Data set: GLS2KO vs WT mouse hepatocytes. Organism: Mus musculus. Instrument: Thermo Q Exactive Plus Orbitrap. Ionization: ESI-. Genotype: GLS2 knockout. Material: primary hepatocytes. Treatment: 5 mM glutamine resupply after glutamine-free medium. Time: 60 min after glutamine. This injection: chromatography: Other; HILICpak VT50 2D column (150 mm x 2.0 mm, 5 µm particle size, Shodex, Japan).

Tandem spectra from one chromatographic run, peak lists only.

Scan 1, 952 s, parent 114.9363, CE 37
strong (>30%): 114.9363
weak (<5%): 76.6537 89.1774

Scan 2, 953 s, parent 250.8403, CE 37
strong (>30%): 100.9461
medium (5-30%): 126.9048 250.8405
weak (<5%): 71.2127

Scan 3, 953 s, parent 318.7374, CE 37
strong (>30%): 318.7379
medium (5-30%): 71.3177 126.9049
weak (<5%): 52.1973 68.2238 78.2365 92.1214 223.5725

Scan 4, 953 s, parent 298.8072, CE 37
strong (>30%): 126.9048
medium (5-30%): 76.0487 81.9886 93.9318 218.0580 229.0351 252.0599

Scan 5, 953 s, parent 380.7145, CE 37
strong (>30%): 126.9050
medium (5-30%): 380.7146

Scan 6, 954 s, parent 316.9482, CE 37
strong (>30%): 112.9854 126.9050
weak (<5%): 130.8660 149.9001 151.8049 246.3110

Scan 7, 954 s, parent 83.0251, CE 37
strong (>30%): 83.0251
medium (5-30%): 71.2578
weak (<5%): 75.2369

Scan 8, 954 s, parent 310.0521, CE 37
strong (>30%): 102.0559 126.9052 170.0439 174.0773

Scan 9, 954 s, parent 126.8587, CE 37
strong (>30%): 126.9051
weak (<5%): 127.0481

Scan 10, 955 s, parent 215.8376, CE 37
strong (>30%): 126.9051 215.8379

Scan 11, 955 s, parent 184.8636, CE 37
strong (>30%): 126.9052 184.8640
weak (<5%): 121.9587

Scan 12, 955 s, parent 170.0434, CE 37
strong (>30%): 102.0560
weak (<5%): 51.0264 66.3083 77.3306 88.3263 103.7958 145.7012 170.0473

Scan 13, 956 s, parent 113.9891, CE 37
strong (>30%): 66.5383 93.2187

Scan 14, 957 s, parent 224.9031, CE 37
strong (>30%): 126.9050

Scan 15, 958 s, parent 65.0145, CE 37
strong (>30%): 65.0144
weak (<5%): 51.0247

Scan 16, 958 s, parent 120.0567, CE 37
strong (>30%): 120.0568
medium (5-30%): 52.0998 57.8997 72.3535

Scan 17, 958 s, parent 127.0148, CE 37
strong (>30%): 126.9050
weak (<5%): 127.0512

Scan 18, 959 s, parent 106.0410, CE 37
strong (>30%): 106.0410
medium (5-30%): 65.0145 71.2223
weak (<5%): 56.1630 57.1164

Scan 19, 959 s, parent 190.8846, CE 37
strong (>30%): 190.8847
medium (5-30%): 174.8897
weak (<5%): 97.8572

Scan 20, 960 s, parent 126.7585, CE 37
strong (>30%): 126.9051

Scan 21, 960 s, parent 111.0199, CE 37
strong (>30%): 55.4835 57.2529 64.0190 65.9304 83.4980 111.0200

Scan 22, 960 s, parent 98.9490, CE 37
strong (>30%): 98.9491
weak (<5%): 71.0467 82.9542

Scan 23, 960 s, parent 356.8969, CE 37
strong (>30%): 126.9050
medium (5-30%): 72.7126
weak (<5%): 82.4188 111.1249 112.9857

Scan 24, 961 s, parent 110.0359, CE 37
strong (>30%): 58.0297 95.4468

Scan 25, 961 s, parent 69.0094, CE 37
strong (>30%): 69.0094
weak (<5%): 52.8071 54.1322 54.3247 63.6794

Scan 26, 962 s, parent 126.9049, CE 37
strong (>30%): 126.9050

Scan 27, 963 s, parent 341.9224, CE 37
strong (>30%): 126.9050

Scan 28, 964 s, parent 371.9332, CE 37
strong (>30%): 126.9051

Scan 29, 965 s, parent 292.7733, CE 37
strong (>30%): 126.9051 292.7736

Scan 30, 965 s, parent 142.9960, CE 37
strong (>30%): 75.0087
medium (5-30%): 52.9062 66.0300 81.0733
